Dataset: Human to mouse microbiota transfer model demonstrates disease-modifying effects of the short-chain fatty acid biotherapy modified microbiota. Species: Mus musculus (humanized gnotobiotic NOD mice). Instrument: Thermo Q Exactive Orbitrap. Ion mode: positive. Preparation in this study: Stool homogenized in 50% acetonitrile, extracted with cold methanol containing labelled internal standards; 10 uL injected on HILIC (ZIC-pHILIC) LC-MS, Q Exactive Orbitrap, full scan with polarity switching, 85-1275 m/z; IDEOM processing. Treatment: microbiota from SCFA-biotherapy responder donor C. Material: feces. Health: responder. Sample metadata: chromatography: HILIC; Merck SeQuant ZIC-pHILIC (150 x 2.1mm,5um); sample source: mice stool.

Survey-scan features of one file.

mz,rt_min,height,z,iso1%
233.125,17.90,2.1e6,-,-
388.109,17.90,1.4e6,-,-
237.160,17.93,2.5e6,-,-
264.630,17.93,1.3e6,2,35
148.110,17.96,3.0e6,-,-
249.145,17.96,2.2e6,-,-
379.183,17.97,1.2e6,-,-
224.113,17.99,2.4e6,-,-
148.153,18.00,4.8e6,-,-
351.176,18.00,3.5e6,1,23
381.187,18.00,1.2e6,-,-
294.182,18.02,4.9e6,-,-
290.146,18.02,1.7e6,-,-
382.092,18.02,1.4e6,-,-
148.150,18.04,5.6e6,-,-
148.124,18.04,5.4e6,-,-
254.150,18.04,2.9e6,-,-
348.192,18.04,2.7e6,-,-
295.202,18.04,1.9e6,-,-
148.179,18.04,1.7e6,-,-
147.113,18.04,1.7e6,-,-
190.108,18.04,1.6e6,-,-
264.072,18.04,1.1e6,-,-
302.135,18.08,2.0e6,-,-
481.214,18.10,3.3e6,-,-
310.076,18.10,1.2e6,-,-
573.495,18.10,1.1e6,-,-
97.991,18.13,3.1e6,-,-
376.184,18.13,1.5e6,-,-
149.131,18.14,3.2e6,-,-
188.176,18.14,2.8e6,-,-
482.217,18.14,1.3e6,-,-
144.982,18.14,1.2e6,-,-
200.129,18.16,2.1e6,-,-
207.150,18.16,1.2e6,-,-
164.092,18.18,1.3e6,-,-
324.679,18.19,3.8e6,2,53
346.177,18.19,2.2e6,1,26
276.196,18.19,1.7e6,-,-
148.088,18.19,1.4e6,-,-
323.197,18.21,3.1e6,1,17
361.140,18.21,1.3e6,-,-
236.176,18.21,1.1e6,-,-
148.155,18.22,5.6e6,-,-
116.082,18.22,2.6e6,-,-
383.123,18.22,2.5e6,-,-
275.136,18.25,1.1e6,-,-
425.214,18.33,2.5e6,-,-
148.153,18.33,1.6e6,-,-
148.117,18.33,1.2e6,-,-
316.163,18.33,1.2e6,-,-
406.195,18.33,1.1e6,-,-
238.155,18.35,3.3e6,-,-
247.185,18.35,1.8e6,-,-
359.155,18.38,1.9e6,-,-
315.192,18.39,1.1e6,-,-
188.116,18.47,1.6e6,-,-
334.177,18.49,1.8e6,1,24
280.177,18.49,1.5e6,-,-
202.156,18.49,1.1e6,-,-
267.157,18.50,1.9e6,-,-
195.124,18.57,1.2e6,-,-
211.145,18.60,1.7e6,-,-
330.182,18.63,1.4e6,-,-
304.166,18.66,1.1e6,-,-
248.169,18.68,2.2e6,-,-
199.120,18.71,1.2e6,-,-
241.155,18.75,2.7e6,-,-
159.150,18.77,4.5e6,-,-
106.086,18.77,1.4e6,-,-
375.213,18.77,1.1e6,-,-
316.137,18.78,1.5e6,-,-
335.158,18.83,1.6e6,-,-
293.171,18.85,2.0e6,-,-
279.171,18.85,1.3e6,-,-
355.223,18.88,5.4e6,1,26
143.118,18.91,3.2e6,1,9
320.182,18.92,2.0e6,-,-
118.086,18.92,1.7e6,-,-
126.092,18.92,1.7e6,-,-
267.191,18.94,1.2e6,-,-
183.113,19.05,1.1e6,-,-
193.134,19.06,2.5e6,-,-
251.176,19.06,1.1e6,-,-
310.213,19.08,1.2e6,-,-
499.225,19.08,1.2e6,1,24
281.186,19.10,2.7e6,1,25
279.156,19.10,1.8e6,-,-
171.113,19.11,2.0e6,-,-
137.108,19.11,1.4e6,-,-
191.155,19.16,1.5e6,1,18
206.152,19.25,3.1e6,2,28
345.202,19.25,1.3e6,-,-
157.134,19.31,2.2e6,-,-
196.145,19.35,1.1e6,-,-
270.182,19.36,1.5e6,-,-
346.176,19.38,3.3e6,-,-
296.135,19.41,1.5e6,-,-
296.197,19.42,3.1e6,1,20
205.155,19.42,2.0e6,-,-
